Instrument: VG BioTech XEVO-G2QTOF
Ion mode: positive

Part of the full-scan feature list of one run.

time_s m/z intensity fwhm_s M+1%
204 167.138 1.5e2 2 -
204 434.216 3.1e2 3 -
204 183.099 1.5e2 1 -
204 434.223 3.6e2 2 -
204 173.132 1.7e2 5 -
204 709.203 1.2e2 2 -
205 404.153 2.8e2 2 -
205 154.990 2.2e2 4 -
205 432.184 2.0e2 2 -
205 147.043 1.6e2 3 -
205 181.049 1.2e2 2 -
205 158.005 2.6e2 4 -
205 149.023 1.3e2 4 -
206 127.074 2.2e2 5 -
206 156.969 1.4e2 2 -
206 517.132 1.4e2 4 -
206 528.271 1.4e2 4 -
206 175.149 2.4e2 2 -
206 177.056 2.0e2 4 -
206 183.101 1.8e2 3 -
206 154.993 1.5e2 4 -
208 171.992 3.2e2 2 -
208 128.949 3.2e2 6 -
208 225.152 1.8e2 3 -
208 430.233 1.7e2 3 -
208 175.143 1.4e2 4 -
208 432.257 2.1e2 4 -
208 189.124 1.9e2 4 -
208 451.155 1.8e2 3 -
208 199.984 1.6e2 4 -
208 159.963 1.2e2 4 -
208 161.132 1.8e2 3 -
208 149.094 1.4e2 2 -
209 425.153 3.4e2 4 -
209 147.116 1.3e2 2 -
209 135.114 1.3e2 3 -
209 188.952 1.1e2 5 -
209 225.148 2.5e2 2 -
209 163.111 2.5e2 1 -
209 141.089 1.3e2 2 -
210 215.075 2.1e2 4 -
210 215.072 2.8e2 3 -
210 147.043 2.0e2 3 -
210 107.084 1.8e2 2 -
210 137.095 3.0e2 3 -
212 197.116 3.0e2 5 -
212 151.112 1.6e2 3 -
212 517.134 1.2e2 2 -
212 359.169 1.1e2 2 -
213 110.020 3.5e2 8 -
213 182.991 2.2e2 2 -
213 158.000 1.9e2 2 -
213 149.930 1.8e2 4 -
213 186.953 2.8e2 3 -
213 89.509 1.8e2 2 -
213 149.933 1.2e2 3 -
214 179.071 2.4e2 3 -
214 153.055 2.0e2 1 -
214 89.503 1.8e2 2 -
214 129.092 1.2e2 2 -
214 421.151 2.0e2 2 -
214 355.116 1.2e2 2 -
215 199.989 1.8e2 10 -
215 436.102 1.5e2 2 -
215 469.127 1.3e2 2 -
215 158.005 1.9e2 4 -
215 435.213 1.8e2 4 -
215 295.096 1.7e2 2 -
215 434.204 2.8e2 5 -
215 110.021 2.8e2 2 -
215 202.951 1.6e2 8 -
215 240.158 1.6e2 2 -
215 113.966 1.3e2 3 -
216 182.983 3.1e2 4 -
216 167.105 1.7e2 5 -
216 184.985 1.3e2 4 -
216 476.309 1.1e2 3 -
217 183.101 2.8e2 3 -
217 182.965 1.2e2 3 -
218 517.135 2.9e2 3 -
218 127.073 1.6e2 5 -
218 117.089 2.5e2 2 -
218 297.074 1.2e2 1 -
218 171.151 1.4e2 4 -
218 183.097 1.2e2 3 -
218 142.121 2.6e2 2 -
219 177.114 1.7e2 2 -
219 361.147 1.5e2 3 -
219 177.109 2.0e2 1 -
219 379.132 1.4e2 1 -
219 308.092 1.4e2 2 -
219 205.049 1.7e2 2 -
219 147.931 1.4e2 5 -
219 102.034 1.2e2 2 -
220 169.980 2.9e2 3 -
220 199.987 1.4e2 2 -
220 112.018 3.1e2 4 -
220 443.300 1.9e2 2 -
220 183.101 1.7e2 1 -
220 377.125 3.5e2 1 -
220 181.124 1.5e2 2 -
220 149.931 1.4e2 1 -
220 163.042 3.5e2 1 -
220 110.019 3.2e2 6 -
220 171.138 1.5e2 2 -
221 169.976 3.2e2 3 -
221 355.102 1.4e2 2 -
221 111.079 1.2e2 3 -
221 172.093 1.3e2 2 -
221 172.099 1.3e2 2 -
221 333.194 1.2e2 2 -
222 182.987 2.8e2 1 -
222 211.132 1.7e2 3 -
222 128.104 1.7e2 1 -
222 470.087 1.5e2 1 -
222 130.972 1.2e2 2 -
222 167.107 1.2e2 2 -
223 183.099 1.6e2 1 -
223 373.071 3.1e2 4 -
223 171.993 2.8e2 5 -
223 158.002 2.2e2 3 -
223 202.951 1.8e2 3 -
223 434.203 2.8e2 1 -
223 128.109 1.8e2 1 -
223 199.991 1.7e2 1 -
223 537.212 1.2e2 3 -
223 129.092 1.9e2 2 -
223 144.083 1.7e2 1 -
223 103.058 1.2e2 2 -
224 209.154 2.7e2 2 -
224 186.957 3.4e2 7 -
224 199.987 2.1e2 3 -
224 169.122 1.4e2 1 -
224 199.135 1.2e2 4 -
224 111.521 1.6e2 2 -
224 293.102 1.5e2 2 -
225 641.181 1.3e2 3 -
225 113.964 1.6e2 5 -
225 757.438 1.3e2 3 -
225 154.989 1.8e2 8 -
226 935.262 1.3e2 5 -
226 141.961 1.2e2 3 -
226 934.287 3.6e2 4 -
226 137.095 1.6e2 4 -
226 293.099 1.4e2 4 -
226 433.159 1.2e2 3 -
226 433.146 2.7e2 3 -
226 207.138 2.3e2 5 -
226 144.084 1.4e2 7 -
226 412.226 1.4e2 4 -
226 184.986 1.1e2 7 -
228 412.215 1.5e2 4 -
228 102.033 1.2e2 2 -
229 135.117 1.2e2 4 -
229 197.117 2.1e2 4 -
229 184.983 1.2e2 2 -
229 934.257 3.4e2 4 -
229 141.956 2.0e2 1 -
229 293.107 1.5e2 1 -
230 142.124 2.1e2 5 -
230 169.978 3.4e2 6 -
230 156.967 1.7e2 1 -
230 963.288 1.6e2 2 -
230 153.125 1.4e2 2 -
230 202.951 1.8e2 3 -
230 183.104 1.6e2 2 -
230 186.953 3.2e2 1 -
230 182.986 2.3e2 2 -
230 359.172 1.5e2 3 -
231 163.043 1.9e2 2 -
231 111.080 1.5e2 2 -
231 112.018 3.2e2 2 -
231 171.994 2.5e2 3 -
231 147.933 2.1e2 1 -
231 202.954 1.9e2 1 -
231 163.110 1.2e2 1 -
231 182.984 2.4e2 3 -
231 648.218 1.9e2 2 -
231 233.120 1.7e2 1 -
232 169.973 2.8e2 4 -
232 963.274 1.6e2 2 -
232 98.982 1.2e2 2 -
232 207.143 1.3e2 3 -
232 233.116 2.6e2 2 -
232 365.136 2.2e2 3 -
232 199.989 1.6e2 9 -
232 113.963 1.3e2 2 -
232 225.150 2.1e2 2 -
232 184.985 1.7e2 8 -
232 181.126 1.7e2 2 -
233 225.147 1.6e2 6 -
233 123.080 1.4e2 4 -
233 207.132 1.3e2 4 -
234 190.959 1.2e2 6 -
234 664.072 2.9e2 4 40
234 649.137 2.3e2 3 -
234 129.055 1.5e2 5 -
235 630.134 2.9e2 5 -
235 345.569 2.6e2 5 -
236 1274.227 3.4e2 4 -
236 163.133 2.3e2 4 -
238 363.147 2.2e2 6 -
239 169.979 2.8e2 4 -
239 183.101 1.6e2 3 -
239 202.950 1.4e2 3 -
239 466.097 1.2e2 2 -
239 252.090 2.8e2 6 -
239 227.167 1.3e2 1 -
239 188.956 1.2e2 2 -
240 387.204 1.6e2 5 -
240 202.954 1.4e2 4 -
240 252.085 2.9e2 6 -
240 755.414 2.4e2 3 -
240 156.967 1.2e2 2 -
240 163.040 1.4e2 3 -
240 209.156 1.2e2 1 -
240 125.095 1.2e2 2 -
241 158.005 2.5e2 2 -
241 171.993 2.2e2 2 -
241 186.958 3.4e2 7 -
241 141.092 1.8e2 5 -
241 147.933 1.3e2 6 -
241 182.983 2.1e2 2 -
241 129.092 1.8e2 1 -
241 199.132 1.3e2 2 -
241 158.001 2.2e2 4 -
241 226.187 2.0e2 2 -
241 141.982 1.3e2 2 -
241 251.173 1.8e2 2 -
241 197.113 1.2e2 3 -
241 149.927 1.2e2 2 -
241 183.136 1.2e2 1 -
241 182.962 1.2e2 7 -
242 141.089 1.7e2 3 -
242 199.985 2.0e2 2 -
242 154.989 1.9e2 4 -
242 182.986 1.9e2 2 -
242 199.990 1.6e2 2 -
243 182.983 2.0e2 3 -
243 184.988 1.9e2 1 -
243 112.017 2.9e2 3 -
243 183.191 2.3e2 1 -
243 142.122 1.8e2 10 -
243 201.112 1.8e2 2 -
243 183.195 1.7e2 4 -
243 113.961 1.5e2 1 -
243 156.970 1.2e2 1 -
244 186.953 3.6e2 5 -
244 89.506 1.2e2 3 -
244 183.102 1.2e2 2 -
244 463.326 2.4e2 5 -
245 209.154 2.4e2 5 -
245 649.089 1.7e2 4 -
245 371.205 1.5e2 4 -
245 317.065 1.4e2 5 -
245 190.959 1.2e2 6 -
246 451.115 2.1e2 4 -
246 633.144 2.0e2 9 -
248 110.021 2.2e2 9 -
248 195.992 1.2e2 8 -
249 202.950 1.2e2 6 -
249 133.105 1.1e2 6 -
249 153.128 1.5e2 14 -
250 158.000 1.6e2 5 -
250 137.095 1.2e2 3 -
251 199.991 1.1e2 3 -
251 1242.231 2.8e2 3 -
251 129.055 1.3e2 11 -
251 634.135 1.2e2 8 -
251 503.262 1.2e2 3 -
252 614.645 2.4e2 3 -
252 503.240 2.2e2 7 -
252 129.051 1.7e2 3 -
252 209.152 1.7e2 5 -
252 1243.265 1.5e2 3 -
253 289.069 1.9e2 4 -
253 358.230 1.3e2 5 -
253 442.266 1.9e2 4 -
253 621.349 1.3e2 3 -
254 130.049 1.7e2 4 -
254 330.173 1.2e2 4 -
255 90.506 1.7e2 5 -
255 163.038 1.7e2 9 -
255 213.149 1.5e2 5 -
256 325.106 1.4e2 4 -
256 595.384 3.4e2 1 -
256 405.126 2.4e2 3 -
256 181.121 1.2e2 12 -
257 182.986 1.7e2 3 -
257 757.441 1.7e2 6 -
257 141.096 1.2e2 1 -
257 583.237 3.2e2 1 -
257 241.144 1.2e2 2 -
257 139.074 2.7e2 3 -
257 185.081 2.5e2 3 -
257 154.988 1.9e2 3 -
257 596.393 1.7e2 3 -
257 109.100 2.0e2 3 -
257 154.991 1.8e2 7 -
257 204.105 1.6e2 3 -
257 145.050 1.5e2 1 -
258 125.096 1.7e2 2 -
258 355.117 1.4e2 1 -
258 167.070 1.4e2 4 -
258 595.401 1.3e2 1 -
258 130.051 1.1e2 1 -
259 919.478 2.2e2 3 52
259 141.957 2.1e2 2 -
259 171.988 1.2e2 3 -
259 128.946 1.2e2 3 -
259 128.951 3.2e2 3 -
259 142.121 2.1e2 3 -
259 186.956 3.5e2 2 -
259 199.988 2.9e2 2 -
260 158.003 2.2e2 2 -
260 169.976 3.2e2 2 -
260 255.157 2.0e2 2 -
260 341.142 1.2e2 2 -
260 171.997 2.2e2 2 -
260 130.008 1.7e2 1 -
260 919.504 2.7e2 5 43
260 90.506 1.7e2 1 -
261 163.037 2.0e2 3 -
261 155.107 1.4e2 2 -
261 202.951 1.3e2 1 -
261 184.983 2.2e2 3 -
261 237.144 1.3e2 1 -
261 102.035 1.5e2 3 -
261 195.138 1.4e2 6 -
261 225.595 1.2e2 2 -
261 186.954 2.9e2 2 -
261 149.132 1.5e2 4 -
262 920.497 2.1e2 1 -
262 592.288 1.6e2 3 -
262 147.932 1.5e2 6 -
262 113.963 1.1e2 3 -
262 405.128 3.4e2 2 -
262 169.085 2.7e2 3 -
262 449.120 1.7e2 4 -
262 197.117 1.6e2 2 -
262 596.386 1.4e2 2 -
262 154.987 1.4e2 3 -
263 169.977 3.5e2 5 -
263 409.151 2.2e2 3 -
263 182.960 1.1e2 2 -
263 182.982 1.4e2 2 -
263 224.167 1.3e2 3 -
263 487.269 1.2e2 3 -
263 416.270 1.4e2 3 -
264 163.041 1.6e2 5 -
264 141.958 1.5e2 1 -
264 405.139 1.4e2 2 -
264 171.993 2.0e2 4 -
264 595.375 1.7e2 3 -
264 595.405 1.2e2 5 -
264 186.958 3.2e2 9 -
266 211.169 1.7e2 4 -
266 357.097 3.2e2 4 -
266 154.991 2.1e2 3 -
266 142.125 2.0e2 8 -
266 128.953 2.0e2 3 -
266 151.075 1.5e2 3 -
266 933.260 1.4e2 4 -
267 549.217 1.6e2 3 -
267 158.001 1.4e2 3 -
267 184.982 1.4e2 3 -
267 251.132 1.2e2 4 -
267 139.110 1.4e2 10 -
267 141.089 2.2e2 2 -
267 919.467 1.2e2 5 -
267 151.113 1.2e2 1 -
267 934.262 1.2e2 1 -
267 357.091 2.0e2 3 -
267 184.987 1.9e2 1 -
267 223.986 1.3e2 6 -
267 426.157 1.2e2 1 -
267 202.949 1.1e2 3 -
268 149.046 2.1e2 3 -
268 153.127 1.8e2 5 -
268 110.022 3.3e2 2 -
268 371.209 1.3e2 1 -
268 142.120 2.6e2 1 -
268 163.037 1.8e2 2 -
268 182.960 1.6e2 2 -
268 141.959 1.8e2 2 -
268 169.159 1.5e2 1 -
268 593.281 1.5e2 2 -
268 147.119 1.2e2 1 -
268 89.505 1.2e2 5 -
269 199.990 1.3e2 2 -
269 409.164 2.8e2 2 -
269 181.121 2.0e2 5 -
269 188.959 1.4e2 2 -
269 149.042 2.1e2 4 -
269 158.001 1.6e2 1 -
269 365.139 1.5e2 1 -
269 648.215 1.4e2 3 -
269 459.287 1.4e2 1 -
269 583.223 1.3e2 1 -
269 125.094 1.2e2 2 -
